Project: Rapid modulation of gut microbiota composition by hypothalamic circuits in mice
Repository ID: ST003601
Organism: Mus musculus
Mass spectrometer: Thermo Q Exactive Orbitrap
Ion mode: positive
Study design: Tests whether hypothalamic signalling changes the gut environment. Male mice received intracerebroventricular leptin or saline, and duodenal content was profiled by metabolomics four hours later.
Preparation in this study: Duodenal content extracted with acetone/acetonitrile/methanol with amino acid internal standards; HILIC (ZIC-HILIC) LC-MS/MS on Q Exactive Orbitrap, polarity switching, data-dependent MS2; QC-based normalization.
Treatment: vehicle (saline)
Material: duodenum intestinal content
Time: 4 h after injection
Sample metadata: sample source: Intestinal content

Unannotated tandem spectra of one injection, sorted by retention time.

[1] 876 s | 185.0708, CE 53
56.0499/50; 57.0532/73; 58.0655/40; 59.0688/49; 60.0811/87; 61.0844/120; 71.0731/107; 72.0764/327; 86.0965/41; 87.0998/923; 98.9843/999; 99.9885/23; 105.1104/54; 125.0000/547; 126.0033/347

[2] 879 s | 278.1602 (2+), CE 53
60.0599/31; 68.4408/36; 70.0653/999; 84.0809/250; 84.5574/43; 91.3220/35; 92.0036/58; 122.9533/37; 126.7065/35; 129.1019/46; 144.1021/73; 151.7517/45; 156.5672/41; 237.4038/40; 278.1599/83; 327.6573/38; 329.2181/85; 373.0113/41

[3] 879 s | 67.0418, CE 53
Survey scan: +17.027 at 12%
57.5978/999

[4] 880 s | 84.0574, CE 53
50.0212/270; 56.0498/999; 61.8963/336; 62.8994/309; 84.0557/379

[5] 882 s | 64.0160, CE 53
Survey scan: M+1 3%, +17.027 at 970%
64.0187/999

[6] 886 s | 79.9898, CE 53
52.5708/999; 53.1042/773; 56.2722/910; 58.0473/846; 64.0076/939; 74.0622/869

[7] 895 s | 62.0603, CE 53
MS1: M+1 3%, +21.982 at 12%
56.6740/54; 59.7635/60; 60.1331/61; 62.0604/999

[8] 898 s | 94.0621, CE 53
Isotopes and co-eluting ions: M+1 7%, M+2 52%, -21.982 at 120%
52.0187/999; 65.9056/645

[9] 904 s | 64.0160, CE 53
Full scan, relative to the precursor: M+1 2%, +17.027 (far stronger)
54.5245/488; 55.3225/430; 57.4809/496; 59.8006/459; 64.0185/999

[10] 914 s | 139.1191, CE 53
74.0865/121; 92.1104/999; 121.0396/131; 139.1214/86

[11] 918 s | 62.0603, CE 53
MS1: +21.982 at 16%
59.9942/66; 62.0603/999

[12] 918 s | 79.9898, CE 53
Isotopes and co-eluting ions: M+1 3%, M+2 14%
50.6585/741; 50.9399/908; 51.4433/908; 53.0217/840; 53.3809/844; 66.2567/998; 75.6309/999

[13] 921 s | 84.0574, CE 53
56.0498/999; 58.8986/245; 84.0558/497

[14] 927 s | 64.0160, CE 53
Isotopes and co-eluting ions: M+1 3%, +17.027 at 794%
60.9152/245; 61.0790/295; 64.0184/999

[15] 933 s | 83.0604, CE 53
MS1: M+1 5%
56.0498/999

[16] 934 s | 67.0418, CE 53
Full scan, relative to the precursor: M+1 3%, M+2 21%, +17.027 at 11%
50.3588/999

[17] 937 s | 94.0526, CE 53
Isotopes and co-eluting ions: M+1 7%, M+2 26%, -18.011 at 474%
58.2897/999; 58.4916/753; 61.4188/977; 63.0603/894; 88.5648/970

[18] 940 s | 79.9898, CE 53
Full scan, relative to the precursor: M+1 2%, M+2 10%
53.8664/995; 62.0470/999; 65.4758/825

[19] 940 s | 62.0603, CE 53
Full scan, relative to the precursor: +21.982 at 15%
53.1131/88; 55.0260/85; 55.4974/84; 62.0604/999

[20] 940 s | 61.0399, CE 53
55.7979/125; 56.1886/122; 58.1755/160; 61.0400/999

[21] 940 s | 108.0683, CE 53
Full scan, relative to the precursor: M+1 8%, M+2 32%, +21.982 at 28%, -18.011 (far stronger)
58.8258/410; 61.5543/375; 62.9998/999; 75.8365/381; 87.5138/389; 98.3129/406; 105.6596/503

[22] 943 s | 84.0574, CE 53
56.0498/999; 65.9937/304

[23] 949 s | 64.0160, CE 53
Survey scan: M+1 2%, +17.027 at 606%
62.4276/526; 64.0184/999

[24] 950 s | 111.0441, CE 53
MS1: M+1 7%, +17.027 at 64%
55.0547/466; 56.0499/291; 65.0388/255; 68.0495/287; 70.0652/414; 73.0603/258; 82.0526/810; 83.0493/712; 83.0604/999; 96.0689/299

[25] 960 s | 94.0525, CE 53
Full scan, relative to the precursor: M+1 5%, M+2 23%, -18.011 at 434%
51.5737/476; 52.0186/999; 55.4634/500; 92.0014/974

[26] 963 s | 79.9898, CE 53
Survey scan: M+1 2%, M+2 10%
59.2838/840; 59.5375/865; 63.5383/999; 70.4042/849

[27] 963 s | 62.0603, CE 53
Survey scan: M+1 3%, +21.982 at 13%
59.0521/64; 62.0603/999

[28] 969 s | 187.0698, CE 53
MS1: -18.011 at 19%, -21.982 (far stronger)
70.0652/999; 128.0707/309; 146.0814/448; 187.0707/847

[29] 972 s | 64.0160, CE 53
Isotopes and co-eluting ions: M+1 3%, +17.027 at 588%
64.0185/999

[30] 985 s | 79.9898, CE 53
53.1689/775; 62.7968/763; 67.3840/999; 69.3224/771; 77.4479/843

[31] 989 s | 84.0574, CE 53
56.0498/999; 56.5071/327; 70.7581/332

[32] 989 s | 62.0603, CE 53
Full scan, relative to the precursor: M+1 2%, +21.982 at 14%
57.8123/104; 62.0603/999

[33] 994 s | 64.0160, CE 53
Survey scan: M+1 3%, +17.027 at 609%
59.6675/394; 64.0185/999

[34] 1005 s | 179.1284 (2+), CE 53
51.9580/93; 56.6548/117; 63.9351/89; 64.7494/111; 67.0544/144; 67.7328/117; 70.0652/485; 75.0393/121; 76.5997/115; 83.8891/108; 84.0809/466; 85.0647/119; 92.0032/110; 92.0786/129; 95.0493/131; 96.0806/187; 103.0541/125; 121.0648/999; 125.7058/133; 127.0454/122; 130.7813/114; 134.5100/134; 138.5162/116; 147.6128/141; 225.0453/150; 228.1704/173; 229.1557/192; 270.0270/124

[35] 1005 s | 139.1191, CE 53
83.9977/89; 88.1244/101; 92.1104/999; 121.0400/201; 139.1229/131

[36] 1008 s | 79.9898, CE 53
51.0188/860; 53.0222/999; 62.7738/803

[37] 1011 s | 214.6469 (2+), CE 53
51.2008/68; 58.0655/219; 60.0809/106; 63.0398/83; 67.0545/303; 68.0494/102; 70.0653/999; 81.0452/80; 84.0810/847; 86.1458/81; 90.0551/190; 92.0019/148; 96.0809/260; 97.0888/119; 109.4846/93; 120.9544/78; 124.0763/108; 124.4069/85; 134.5978/81; 152.0701/166; 189.1591/92; 191.6443/90; 206.1342/192; 214.6470/640; 228.1706/185; 294.2176/321; 357.2488/266; 395.2760/110

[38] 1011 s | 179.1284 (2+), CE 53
58.0654/301; 59.0733/121; 67.0543/313; 68.0497/117; 70.0652/937; 82.0653/92; 84.0810/999; 91.0542/94; 92.0784/250; 96.0810/245; 97.0889/207; 121.0649/289; 128.7466/105; 136.0222/94; 147.6124/117; 152.0714/216; 169.0980/129; 179.1289/298; 183.1494/146; 186.7234/103; 202.4046/111; 202.9805/99; 228.1707/411; 229.1548/301; 242.3656/101; 313.7156/95; 333.1706/106; 340.2232/134

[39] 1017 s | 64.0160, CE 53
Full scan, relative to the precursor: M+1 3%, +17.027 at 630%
62.0088/597; 64.0184/999

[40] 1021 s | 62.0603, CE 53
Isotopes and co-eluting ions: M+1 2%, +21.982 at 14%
50.8441/88; 51.8859/85; 56.8801/101; 62.0603/999

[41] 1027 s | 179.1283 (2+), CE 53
50.0189/70; 53.0386/63; 58.0654/163; 59.0733/71; 66.8744/70; 67.0544/73; 70.0653/374; 73.9474/83; 84.0809/519; 91.0543/147; 92.0010/130; 95.0493/167; 96.0807/125; 103.0546/133; 110.0711/73; 121.0649/999; 136.0207/129; 154.7819/73; 166.3352/103; 170.8339/80; 179.1285/237; 227.9104/92; 228.1704/151; 229.1540/97; 232.0201/87; 249.7208/97; 346.8094/77

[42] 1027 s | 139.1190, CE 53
92.0023/291; 92.1104/999; 94.0652/85; 121.0403/93

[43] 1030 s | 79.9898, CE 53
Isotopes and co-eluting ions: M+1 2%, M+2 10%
54.2887/724; 55.2231/792; 77.9706/999

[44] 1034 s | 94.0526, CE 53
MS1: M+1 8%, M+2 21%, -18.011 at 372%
56.9203/540; 57.9404/535; 88.9433/628; 92.0023/999; 94.0533/666

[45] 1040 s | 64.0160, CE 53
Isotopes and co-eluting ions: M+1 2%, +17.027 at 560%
50.8846/403; 51.1984/364; 51.7865/361; 64.0183/999

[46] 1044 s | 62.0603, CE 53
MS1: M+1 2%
49.9991/62; 50.3117/59; 50.8834/63; 50.8942/56; 52.1625/64; 52.7332/62; 53.6084/70; 53.9452/51; 54.5440/63; 54.8419/65; 54.9494/64; 55.8522/65; 56.7663/60; 56.9994/69; 57.6210/65; 58.3421/67; 58.6289/61; 59.1029/68; 60.4119/63; 62.0603/999

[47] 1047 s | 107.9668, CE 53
62.9998/999; 92.0001/405; 92.0048/454; 98.0332/350

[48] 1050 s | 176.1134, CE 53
101.0698/147; 111.0812/340; 129.1048/999; 141.8976/56

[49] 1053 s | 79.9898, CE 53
50.3764/999; 51.4354/834

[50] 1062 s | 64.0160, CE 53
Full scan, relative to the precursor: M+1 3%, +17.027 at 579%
51.8807/343; 54.4597/405; 64.0184/999

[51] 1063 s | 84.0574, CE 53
51.9545/82; 55.0545/92; 56.0499/999
